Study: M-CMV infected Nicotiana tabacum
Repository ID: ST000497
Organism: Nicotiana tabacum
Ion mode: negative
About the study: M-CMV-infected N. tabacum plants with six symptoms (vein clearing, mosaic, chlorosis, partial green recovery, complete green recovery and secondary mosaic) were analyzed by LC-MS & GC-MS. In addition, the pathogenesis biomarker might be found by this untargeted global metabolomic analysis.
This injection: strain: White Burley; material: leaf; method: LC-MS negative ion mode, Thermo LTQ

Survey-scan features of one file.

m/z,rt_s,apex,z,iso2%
245.2,324,9.3e2,-,-
351.3,324,5.7e3,-,-
337.4,324,4.7e3,-,-
586.4,324,3.8e3,-,-
320.7,324,3.7e3,-,-
972.6,324,2.9e3,-,-
685.6,324,2.9e3,1,-
381.5,324,2.8e3,-,-
338.4,324,2.8e3,-,-
898.7,324,2.7e3,1,-
701.6,324,2.6e3,-,-
434.5,324,2.4e3,-,-
174.1,324,2.3e3,-,-
416.2,324,2.3e3,-,-
769.7,324,1.9e3,-,-
358.3,324,1.9e3,-,-
503.4,324,1.9e3,-,-
675.7,324,1.7e3,-,-
379.4,324,1.5e3,-,-
504.4,324,1.2e3,-,-
703.5,324,1.1e3,-,-
497.4,325,2.9e3,-,-
428.8,325,2.8e3,-,-
690.5,325,2.3e3,1,-
498.3,325,2.1e3,-,-
596.7,325,1.8e3,-,-
435.5,325,1.6e3,-,-
397.4,325,6.0e3,-,-
911.4,325,1.7e3,-,-
392.4,325,6.1e3,-,-
276.3,325,4.1e3,-,-
863.2,325,3.9e3,-,-
372.4,325,3.0e3,-,-
942.3,325,2.0e3,-,-
424.5,325,1.6e3,-,-
139.1,325,1.6e3,-,-
407.2,326,5.3e3,-,-
187.2,326,4.8e3,-,-
668.2,326,4.0e3,-,-
723.7,326,3.2e3,-,-
310.3,326,3.1e3,-,-
442.5,326,2.6e3,-,-
711.7,326,2.4e3,-,-
516.4,326,2.0e3,-,-
100.0,326,1.8e3,-,-
806.6,326,1.7e3,-,-
176.2,326,1.2e3,-,-
609.5,326,8.2e2,-,-
884.9,326,4.9e3,-,-
728.8,326,4.9e3,1,-
773.8,326,4.7e3,-,-
441.5,326,4.6e3,-,-
172.4,326,4.0e3,-,-
772.8,326,4.0e3,-,-
282.4,326,3.0e3,-,-
944.7,326,2.8e3,-,-
286.4,326,2.7e3,-,-
727.8,326,2.5e3,-,-
651.8,326,2.2e3,-,-
971.0,326,2.0e3,-,-
725.7,326,1.9e3,-,-
211.2,326,1.8e3,-,-
414.2,326,1.4e3,-,-
535.5,326,1.2e3,-,-
737.7,326,9.9e2,-,-
334.4,327,5.9e3,-,-
673.7,327,4.2e3,-,-
640.6,327,3.6e3,-,-
385.3,327,3.4e3,-,-
666.3,327,3.3e3,-,-
464.4,327,3.3e3,-,-
88.0,327,2.4e3,-,-
457.3,327,2.2e3,-,-
956.7,327,1.8e3,-,-
733.4,327,1.2e3,-,-
800.7,327,7.6e2,-,-
411.4,327,5.6e3,-,-
834.4,327,4.5e3,1,-
401.6,327,3.4e3,-,-
958.5,327,3.0e3,-,-
541.4,327,3.0e3,-,-
379.5,327,2.8e3,-,-
437.5,327,2.7e3,-,-
870.7,327,2.6e3,-,-
869.8,327,2.3e3,-,-
513.5,327,2.1e3,-,-
413.4,327,1.9e3,-,-
564.7,327,1.4e3,-,-
665.2,328,4.3e3,-,-
511.6,328,3.5e3,1,-
415.2,328,3.0e3,-,-
425.4,328,2.9e3,-,-
394.1,328,2.7e3,-,-
278.5,328,2.7e3,-,-
750.8,328,2.4e3,-,-
336.4,328,1.8e3,-,-
764.7,328,1.6e3,-,-
391.4,328,2.4e3,-,-
408.4,328,2.4e3,-,-
335.5,328,2.3e3,-,-
98.1,328,2.1e3,-,-
480.6,328,1.8e3,-,-
463.6,328,1.7e3,-,-
690.0,328,1.7e3,-,-
230.2,328,1.6e3,-,-
894.0,328,1.4e3,-,-
706.7,328,2.5e3,-,-
959.6,328,2.1e3,-,-
882.8,328,1.4e3,-,-
650.9,329,3.7e3,-,-
429.3,329,3.1e3,-,-
591.8,329,2.1e3,-,-
741.8,329,1.8e3,-,-
753.5,329,1.6e3,-,-
247.3,329,1.3e3,-,-
555.5,329,5.9e3,1,20
464.6,329,4.2e3,-,-
169.1,329,2.3e3,-,-
844.8,329,2.2e3,-,-
688.2,329,2.2e3,-,-
300.5,329,1.7e3,-,-
826.7,329,1.7e3,-,-
698.7,330,4.1e3,-,-
499.5,330,3.7e3,-,-
370.5,330,3.1e3,-,-
465.5,330,2.7e3,-,-
354.5,330,2.4e3,-,-
942.7,330,2.3e3,-,-
857.5,330,2.2e3,-,-
733.7,330,1.5e3,-,-
780.6,330,1.5e3,-,-
139.1,330,1.4e3,-,-
785.7,330,1.4e3,-,-
709.6,330,4.9e3,-,-
249.3,330,4.6e3,-,-
626.8,330,4.2e3,-,-
821.1,330,4.1e3,1,-
387.4,330,2.3e3,-,-
368.4,330,1.9e3,-,-
890.1,330,1.8e3,1,-
498.7,330,1.6e3,-,-
957.4,331,5.5e3,-,-
394.3,331,5.3e3,-,-
684.5,331,5.3e3,-,-
685.6,331,3.8e3,-,-
783.8,331,3.7e3,-,-
705.7,331,3.3e3,-,-
439.6,331,3.1e3,-,-
366.9,331,3.0e3,-,-
701.8,331,2.7e3,1,-
356.4,331,2.6e3,-,-
643.0,331,2.5e3,-,-
897.4,331,1.7e3,-,-
259.4,331,1.7e3,-,-
548.8,331,1.7e3,-,-
692.1,331,1.7e3,-,-
853.6,331,1.3e3,-,-
374.6,331,4.1e3,-,-
398.5,331,3.7e3,-,-
626.1,331,3.3e3,-,-
684.9,331,3.2e3,-,-
395.3,331,3.2e3,-,-
658.5,331,3.1e3,-,-
497.5,331,2.9e3,-,-
734.9,331,2.2e3,-,-
788.9,331,2.1e3,-,-
522.7,331,1.9e3,-,-
278.4,331,1.7e3,-,-
608.8,331,1.0e3,-,-
337.5,331,5.6e3,-,-
644.1,331,4.9e3,-,-
619.7,331,4.6e3,-,-
152.1,331,3.7e3,-,-
235.3,331,3.5e3,-,-
521.6,331,3.1e3,-,-
784.8,331,3.0e3,-,-
383.4,331,2.8e3,-,-
752.6,331,2.5e3,-,-
553.3,331,2.4e3,-,-
479.6,331,2.1e3,-,-
529.5,331,2.1e3,-,-
638.6,332,5.7e3,-,-
356.8,332,5.3e3,-,-
471.5,332,3.9e3,-,-
822.5,332,3.2e3,-,-
692.7,332,3.0e3,-,-
361.5,332,2.9e3,-,-
955.3,332,2.2e3,-,-
597.6,332,2.0e3,-,-
707.5,332,1.7e3,-,-
86.1,332,1.5e3,-,-
724.7,332,1.1e3,-,-
849.4,332,6.1e3,-,-
734.7,332,5.5e3,1,-
627.1,332,5.0e3,-,-
669.4,332,4.1e3,-,-
596.5,332,2.9e3,-,-
523.5,332,2.6e3,-,-
431.5,332,2.4e3,-,-
545.6,332,2.2e3,-,-
606.8,332,2.1e3,-,-
813.7,332,2.0e3,-,-
778.6,332,1.9e3,-,-
811.8,332,1.6e3,-,-
981.4,332,1.4e3,-,-
870.8,333,5.2e3,-,-
872.2,333,5.2e3,-,-
717.1,333,4.8e3,-,-
298.4,333,4.4e3,-,-
750.7,333,4.4e3,-,-
797.7,333,2.9e3,-,-
587.7,333,2.0e3,-,-
856.5,333,1.9e3,-,-
764.7,333,1.7e3,1,-
623.9,333,1.5e3,-,-
669.6,333,4.5e3,-,-
690.3,333,2.7e3,1,-
593.8,333,2.5e3,-,-
903.6,333,2.4e3,-,-
264.3,333,2.1e3,-,-
953.3,333,2.1e3,-,-
336.6,333,1.7e3,-,-
722.7,333,1.3e3,-,-
381.5,334,6.1e3,1,-
372.5,334,4.4e3,-,-
639.6,334,3.0e3,-,-
699.7,334,2.8e3,-,-
175.1,334,2.7e3,-,-
312.6,334,2.4e3,-,-
130.1,334,2.3e3,-,-
463.5,334,2.3e3,-,-
693.4,334,2.2e3,-,-
807.5,334,2.2e3,-,-
737.7,334,1.9e3,-,-
841.7,334,1.9e3,-,-
191.2,334,1.9e3,-,-
726.7,334,1.9e3,-,-
503.4,334,1.3e3,-,-
751.5,334,4.2e3,-,-
508.2,334,3.2e3,-,-
847.3,334,3.1e3,-,-
954.6,334,2.4e3,-,-
414.7,334,2.4e3,-,-
916.5,334,2.3e3,-,-
128.1,334,1.8e3,-,-
424.5,334,1.8e3,-,-
883.9,334,1.3e3,-,-
943.1,334,2.0e3,-,-
933.6,334,1.9e3,-,-
539.6,334,1.5e3,-,-
501.6,334,1.5e3,-,-
894.0,334,1.3e3,-,-
525.8,334,9.8e2,-,-
919.8,335,5.8e3,1,-
818.1,335,5.1e3,-,-
878.0,335,4.8e3,1,-
901.7,335,3.8e3,1,-
810.7,335,3.2e3,-,-
741.6,335,3.2e3,1,-
733.7,335,3.0e3,-,-
829.6,335,2.5e3,-,-
821.6,335,2.4e3,-,-
391.7,335,2.2e3,-,-
924.9,335,1.8e3,-,-
703.3,335,1.8e3,-,-
416.4,335,1.6e3,-,-
971.7,335,1.5e3,-,-
727.7,335,5.8e3,-,-
889.2,335,4.3e3,-,-
537.6,335,3.9e3,-,-
730.7,335,3.9e3,-,-
850.4,335,3.8e3,-,-
425.4,335,3.0e3,-,-
324.6,335,2.1e3,-,-
688.1,335,2.0e3,-,-
721.9,335,1.7e3,-,-
900.7,335,1.5e3,-,-
907.0,335,1.2e3,-,-
842.5,335,1.1e3,-,-
237.3,335,1.1e3,-,-
766.8,336,1.5e3,-,-
651.7,336,2.9e3,-,-
98.2,336,2.3e3,-,-
787.7,336,2.2e3,-,-
891.5,336,1.8e3,-,-
188.2,336,1.8e3,-,-
504.9,336,1.7e3,-,-
197.2,336,1.7e3,-,-
934.8,336,1.6e3,-,-
970.9,336,1.3e3,-,-
156.2,336,1.2e3,-,-
552.9,336,2.1e3,-,-
956.5,336,1.7e3,-,-
896.4,336,1.5e3,-,-
211.2,336,1.4e3,-,-
352.5,337,5.9e3,-,-
423.4,337,4.0e3,-,-
860.0,337,3.1e3,-,-
463.8,337,3.0e3,-,-
682.3,337,3.0e3,-,-
741.0,337,2.6e3,-,-
509.1,337,2.2e3,-,-
807.6,337,2.1e3,-,-
351.4,337,1.8e3,-,-
549.6,337,1.5e3,-,-
845.3,337,5.5e3,-,-
728.4,337,3.6e3,-,-
644.0,337,3.3e3,-,-
627.8,337,3.0e3,-,-
729.5,337,2.8e3,-,-
294.4,337,2.3e3,-,-
628.9,337,2.0e3,-,-
811.7,337,1.8e3,-,-
154.2,337,1.3e3,-,-
482.5,337,1.2e3,-,-
170.2,337,1.1e3,-,-
846.2,338,5.3e3,-,-
666.8,338,4.8e3,-,-
613.4,338,4.3e3,-,-
857.5,338,3.9e3,-,-
489.4,338,3.8e3,-,-
765.7,338,2.8e3,-,-
623.8,338,2.0e3,-,-
699.2,338,1.7e3,-,-
615.6,338,1.2e3,-,-
313.4,338,5.7e3,-,-
172.3,338,4.7e3,-,-
711.6,338,3.9e3,-,-
679.6,338,3.3e3,-,-
687.8,338,2.7e3,-,-
686.3,338,2.5e3,-,-
443.4,338,2.4e3,-,-
388.7,338,2.4e3,-,-
538.7,338,2.3e3,-,-
251.3,338,1.5e3,-,-
380.8,339,5.2e3,-,-
421.3,339,1.9e3,-,-
865.3,339,1.6e3,-,-
770.6,339,1.4e3,-,-
806.6,339,1.1e3,-,-
984.3,339,1.1e3,-,-
400.3,339,5.3e3,-,-
341.4,339,4.1e3,-,-
457.5,339,2.7e3,-,-
265.3,339,2.6e3,-,-
100.0,339,1.9e3,-,-
342.4,339,1.8e3,-,-
471.5,340,5.1e3,-,-
778.9,340,3.8e3,1,-
710.6,340,3.6e3,-,-
553.7,340,2.5e3,-,-
478.6,340,1.9e3,-,-
727.6,340,5.1e3,-,-
291.4,340,3.6e3,-,-
642.5,340,3.3e3,-,-
698.8,340,3.0e3,-,-
640.4,340,2.7e3,-,-
884.4,340,2.5e3,-,-
511.6,340,2.2e3,-,-
377.4,340,1.9e3,-,-
432.7,340,1.8e3,-,-
890.4,340,1.8e3,-,-
587.7,340,1.7e3,-,-
944.9,340,1.6e3,-,-
363.5,340,1.5e3,-,-
782.8,340,1.4e3,-,-
972.7,340,1.4e3,-,-
379.9,341,6.1e3,-,-
792.9,341,4.5e3,-,-
653.3,341,4.3e3,-,-
327.4,341,3.8e3,-,-
463.5,341,3.5e3,-,-
693.8,341,3.5e3,-,-
428.9,341,2.2e3,-,-
691.4,341,2.1e3,-,-
692.3,341,2.1e3,-,-
292.4,341,2.0e3,-,-
193.2,341,1.8e3,-,-
250.4,341,1.2e3,-,-
870.6,341,5.2e3,-,-
835.9,341,5.1e3,-,-
505.5,341,3.9e3,-,-
462.7,341,2.3e3,-,-
924.3,342,4.7e3,-,-
747.7,342,4.3e3,-,-
688.3,342,4.2e3,-,-
707.4,342,3.7e3,-,-
684.6,342,3.3e3,-,-
368.7,342,3.2e3,-,-
677.0,342,2.5e3,-,-
702.9,342,2.5e3,-,-
697.7,342,2.3e3,-,-
226.3,342,2.2e3,-,-
229.2,342,2.2e3,-,-
402.2,342,4.9e3,-,-
652.8,342,4.0e3,-,-
856.4,342,3.8e3,-,-
639.5,342,3.7e3,-,-
868.4,342,3.0e3,-,-
701.2,342,1.1e3,-,-
